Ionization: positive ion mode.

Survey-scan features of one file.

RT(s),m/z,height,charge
869,189.015,9.0e3,-
871,412.192,5.0e4,-
871,551.351,2.8e4,-
871,381.035,2.1e4,-
871,188.019,1.3e4,-
872,266.232,3.7e4,-
872,482.088,3.4e4,-
872,249.206,2.0e4,-
872,224.185,1.4e4,-
872,324.207,1.3e4,-
878,166.087,4.2e4,-
878,576.131,2.1e4,-
881,166.085,5.2e4,-
881,1266.773,4.1e4,-
881,630.117,2.1e4,-
881,811.903,1.3e4,-
881,199.029,9.4e3,-
883,641.270,1.3e4,-
885,207.114,4.4e4,-
885,647.168,4.0e4,-
885,469.353,2.4e4,-
885,1495.752,1.4e4,-
886,519.170,3.1e4,-
886,465.062,2.9e4,-
886,659.712,2.2e4,-
889,482.074,3.3e4,-
889,385.102,2.7e4,-
889,1073.336,1.4e4,-
891,236.184,4.7e4,-
891,499.116,3.9e4,-
891,188.016,1.4e4,-
891,224.185,1.3e4,-
891,294.264,1.2e4,-
893,429.131,3.2e4,-
895,266.232,3.5e4,-
895,382.029,1.6e4,-
897,249.206,1.6e4,-
897,319.140,1.1e4,-
897,391.284,1.1e4,-
901,811.401,2.1e4,-
904,220.117,3.0e4,-
904,381.035,2.1e4,-
904,382.029,1.2e4,-
906,346.095,2.0e4,-
906,810.436,1.4e4,-
906,198.185,1.1e4,-
907,224.185,1.5e4,-
907,220.115,1.4e4,-
907,1121.730,9.5e3,-
909,309.997,1.0e4,-
911,746.235,1.6e4,-
911,188.020,1.1e4,-
913,354.070,2.6e4,-
913,610.273,1.4e4,-
915,266.232,3.9e4,1
915,354.075,3.4e4,-
915,318.154,3.2e4,-
918,1104.705,1.0e4,-
918,611.214,9.0e3,-
920,469.353,4.7e4,-
920,506.186,1.9e4,-
922,609.302,2.0e4,-
924,503.187,2.5e4,-
924,199.029,8.7e3,-
926,470.356,2.4e4,-
926,198.185,1.2e4,-
928,249.206,1.7e4,-
928,1148.760,9.6e3,-
931,381.035,2.0e4,-
931,541.280,1.4e4,-
931,294.264,1.1e4,-
931,207.159,8.5e3,-
931,405.447,8.5e3,-
933,224.185,1.4e4,-
933,158.081,1.2e4,-
935,812.418,1.3e4,-
937,199.108,8.7e3,-
939,188.019,1.5e4,-
939,188.016,1.5e4,-
941,341.134,1.4e4,-
941,189.015,1.1e4,-
944,442.207,3.2e4,-
948,551.351,2.9e4,-
948,610.273,1.6e4,-
948,324.207,1.1e4,-
952,810.398,4.3e4,-
952,810.373,3.9e4,-
952,392.148,1.6e4,-
952,1102.619,9.5e3,-
954,309.997,9.1e3,-
959,381.035,2.2e4,-
961,551.853,1.8e4,-
964,392.147,4.6e4,-
964,382.029,1.5e4,-
964,294.263,1.3e4,-
966,1146.753,2.9e4,1
966,380.037,1.1e4,-
966,142.097,1.0e4,-
967,392.139,1.3e4,-
967,405.196,9.9e3,-
967,189.018,9.7e3,-
970,378.039,3.4e4,-
972,224.185,1.3e4,-
974,188.016,1.7e4,-
974,1139.651,1.3e4,1
974,199.029,1.0e4,-
976,811.919,2.9e4,-
976,381.035,2.1e4,-
976,342.176,1.5e4,-
978,267.236,9.8e3,-
978,294.263,9.3e3,-
980,382.029,1.5e4,-
986,797.138,5.7e4,-
986,236.184,5.3e4,-
986,469.353,4.1e4,-
986,381.035,1.9e4,-
987,541.281,1.3e4,-
987,811.902,1.2e4,-
990,199.029,8.7e3,-
992,355.100,3.0e4,-
992,249.206,1.8e4,-
992,382.029,1.6e4,-
992,189.017,1.0e4,-
994,224.185,1.5e4,-
997,470.357,1.8e4,-
997,612.289,8.8e3,-
999,810.874,3.2e4,1
1001,235.176,4.5e4,-
1003,1140.654,8.8e3,-
1005,609.291,3.4e4,-
1005,308.000,1.2e4,-
1010,381.035,2.4e4,-
1010,294.263,1.3e4,-
1012,541.280,1.5e4,-
1018,1123.677,5.4e4,1
1018,236.184,5.2e4,-
1018,324.207,1.3e4,-
1018,304.636,1.1e4,-
1020,327.107,4.6e4,-
1020,300.201,4.4e4,-
1020,344.134,2.1e4,-
1020,308.000,1.2e4,-
1023,382.029,1.9e4,-
1023,294.263,1.1e4,-
1025,1495.745,1.5e4,-
1025,102.548,9.1e3,-
1027,370.114,5.7e4,1
1027,188.019,1.7e4,-
1027,102.548,1.5e4,-
1027,223.526,9.4e3,-
1029,573.201,5.8e4,1
1029,246.122,4.8e4,-
1029,246.119,3.3e4,-
1029,326.572,2.2e4,-
1029,858.204,1.7e4,-
1030,1101.219,4.9e4,1
1030,1034.445,3.2e4,2
1030,555.053,2.9e4,-
1030,184.553,2.1e4,-
1030,249.206,1.6e4,-
1030,957.109,1.5e4,-
1030,483.131,1.2e4,-
1032,817.130,3.9e4,1
1032,817.156,3.6e4,1
1032,897.129,3.3e4,-
1032,483.106,2.8e4,-
1032,544.014,2.8e4,-
1032,233.048,2.0e4,-
1032,1074.369,1.8e4,-
1032,233.043,1.8e4,-
1032,1101.621,1.7e4,1
1032,198.185,1.7e4,-
1032,1104.704,1.1e4,-
1032,233.050,1.0e4,-
1032,239.212,9.1e3,-
1034,1057.342,4.7e4,1
1034,184.555,1.8e4,-
1034,512.064,1.0e4,-
1043,224.185,1.7e4,-
1043,607.264,1.5e4,-
1045,625.275,2.0e4,1
1045,308.000,1.3e4,-
1045,812.418,1.1e4,-
1047,1146.753,2.3e4,1
1052,549.181,2.3e4,-
1052,294.264,1.5e4,-
1052,188.021,9.5e3,-
1054,189.017,8.8e3,-
1058,188.019,1.7e4,-
1058,195.065,1.6e4,-
1060,236.092,3.1e4,-
1060,1125.684,1.3e4,-
1063,290.150,5.6e4,-
1063,382.029,2.0e4,-
1063,224.185,1.6e4,-
1063,610.295,1.1e4,-
1063,834.407,8.9e3,-
1065,876.259,5.0e4,1
1065,610.274,2.0e4,-
1065,290.148,1.4e4,-
1067,249.207,1.4e4,-
1067,199.029,9.7e3,-
1067,819.415,8.5e3,-
1069,236.184,5.8e4,-
1076,531.170,3.7e4,-
1076,549.181,2.6e4,-
1076,551.852,1.9e4,-
1076,612.289,9.4e3,-
1080,198.185,1.3e4,-
1082,376.042,3.6e4,-
1082,811.919,3.1e4,-
1082,1146.753,2.7e4,1
1084,541.281,1.6e4,-
1084,294.264,1.2e4,-
1084,199.029,1.1e4,-
1089,407.105,5.4e4,-
1089,381.035,2.7e4,-
1089,380.036,1.4e4,-
1089,189.018,1.0e4,-
1091,404.155,3.1e4,-
1091,406.164,1.5e4,-
1091,407.101,9.0e3,-
1093,469.353,4.9e4,-
1093,386.047,2.7e4,-
1093,386.041,2.0e4,-
1093,249.206,1.6e4,-
1093,1140.654,1.1e4,-
1093,812.419,9.0e3,-
1097,224.184,1.5e4,-
1099,356.134,4.5e4,-
1099,694.233,2.8e4,-
1099,947.381,2.1e4,-
1099,169.551,1.2e4,-
1103,378.039,4.0e4,-
1103,309.997,1.1e4,-
1105,344.116,4.4e4,-
1105,458.126,2.9e4,-
1105,249.206,1.5e4,-
1107,406.164,3.6e4,-
1107,441.096,1.5e4,-
1107,198.185,1.0e4,-
1109,541.281,1.5e4,-
1109,355.102,1.3e4,-
1111,527.126,3.8e4,-
1111,159.076,2.8e4,-
1111,1495.758,1.3e4,-
1113,387.127,2.1e4,-
1114,224.185,1.8e4,-
1119,513.131,5.0e4,-
1119,1101.736,9.0e3,-
1121,479.079,5.2e4,-
1121,399.111,4.4e4,1
1121,496.089,3.4e4,-
1121,1087.351,3.3e4,1
1121,878.198,1.4e4,-
1121,198.185,1.0e4,-
1121,223.522,9.4e3,-
1123,189.018,1.1e4,-
1123,1119.647,1.1e4,-
1125,381.035,2.0e4,-
1125,382.029,1.9e4,-
1125,188.016,1.6e4,-
1125,308.000,1.6e4,-
1127,223.523,8.7e3,-
1130,224.185,1.6e4,-
1130,199.029,1.1e4,-
1132,541.281,1.6e4,-
1134,1121.731,1.3e4,-
1136,457.114,1.3e4,-
1139,620.270,4.8e4,-
1139,198.185,1.1e4,-
1144,380.037,1.2e4,-
1144,405.201,8.8e3,-
1146,378.040,3.6e4,-
1146,308.000,1.2e4,-
1148,309.997,1.0e4,-
1150,663.185,3.1e4,-
1150,381.035,2.3e4,-
1150,904.288,1.3e4,-
1150,199.029,1.0e4,-
1152,476.227,4.5e4,-
1154,551.853,1.7e4,-
1157,249.206,1.6e4,-
1159,495.114,1.1e4,-
1159,493.117,9.4e3,-
1161,404.151,5.5e4,-
1161,538.192,4.1e4,-
1161,773.250,3.2e4,-
1161,995.401,3.0e4,1
1161,387.128,2.8e4,-
1161,1003.475,2.8e4,2
1161,790.237,2.2e4,-
1161,266.102,1.9e4,-
1161,294.264,1.3e4,-
1163,266.232,4.4e4,-
1163,310.168,2.4e4,-
1163,812.418,1.1e4,-
1163,379.029,8.5e3,-
1164,310.162,4.6e4,-
1164,188.020,1.4e4,-
1166,515.223,3.0e4,-
1168,387.198,1.1e4,-
1168,405.448,8.9e3,-
1171,382.029,2.0e4,-
1171,142.097,9.3e3,-
1173,381.035,2.7e4,-
1173,1104.706,1.0e4,-
1173,324.207,9.2e3,-
1175,904.308,5.6e4,1
1175,189.018,1.1e4,-
1178,469.348,1.0e4,-
1180,1146.753,2.4e4,-
1182,469.353,4.8e4,-
1187,339.118,2.5e4,-
1187,930.365,2.3e4,1
1187,811.902,8.5e3,-
1189,322.092,4.7e4,-
1189,1082.316,3.8e4,-
1189,322.085,1.0e4,-
1190,339.119,2.9e4,-
1190,224.185,1.8e4,-
1192,308.000,1.5e4,-
1194,556.105,3.5e4,-
1194,267.236,8.5e3,-
1198,382.029,2.0e4,-
1198,198.185,1.3e4,-
1198,1140.655,1.2e4,-
1198,294.264,9.3e3,-
1200,876.259,5.3e4,-
1200,487.192,5.1e4,-
1200,117.589,9.5e3,-
1204,309.997,1.1e4,-
1206,610.273,1.9e4,-
1206,249.206,1.7e4,-
1206,224.185,1.7e4,-
1206,198.185,1.2e4,-
1206,810.453,8.6e3,-
1208,470.357,2.5e4,-
1208,380.022,1.8e4,-
1211,339.105,3.0e4,-
1211,339.100,1.6e4,-
1211,294.263,1.1e4,-
1211,223.516,9.1e3,-
1213,308.000,1.2e4,-
1215,520.332,2.7e4,-
1215,541.281,2.0e4,-
1215,142.097,9.3e3,-
1217,610.296,1.2e4,-
1219,381.035,2.7e4,-
1219,223.522,1.0e4,-
1221,391.284,1.1e4,-
1226,369.118,2.7e4,-
1226,382.029,1.9e4,-
1226,142.097,8.5e3,-
1228,308.106,1.7e4,-
1230,251.083,4.3e4,-
1230,251.080,2.2e4,-
1230,607.264,1.4e4,-
1230,117.590,1.2e4,-
1232,495.114,1.3e4,-
1232,811.902,1.2e4,-
1232,405.209,8.5e3,-
1237,266.232,4.3e4,-
1237,382.029,2.0e4,-
1237,188.016,1.8e4,-
1237,117.590,8.6e3,-
1239,224.185,1.7e4,-
1239,199.029,1.2e4,-
1243,308.000,1.6e4,-
1243,198.185,1.3e4,-
1243,189.018,9.9e3,-
1245,1118.764,1.1e4,-
1247,249.206,1.9e4,-
1250,198.185,1.2e4,-
1252,381.035,2.6e4,-
1252,199.029,1.1e4,-
1254,380.038,1.7e4,-
1255,224.185,1.6e4,-
1257,188.019,1.9e4,-
1257,1140.654,1.2e4,-
1259,378.039,4.7e4,-
1259,437.144,3.4e4,-
1259,324.207,9.4e3,-
1261,294.264,1.5e4,-
1264,612.289,1.2e4,-
1264,819.415,9.7e3,-
1269,573.192,4.4e4,-
1269,556.166,3.1e4,-
1269,188.016,2.1e4,-
1269,469.339,9.4e3,-
1275,469.353,5.1e4,-
1275,381.035,2.6e4,-
1275,188.016,1.8e4,-
1275,812.419,1.3e4,-
1278,737.228,4.2e4,-
1278,624.268,1.6e4,-
1278,1495.781,1.4e4,-
1280,405.447,1.0e4,-
1282,551.853,2.4e4,-
1284,540.946,4.8e4,-
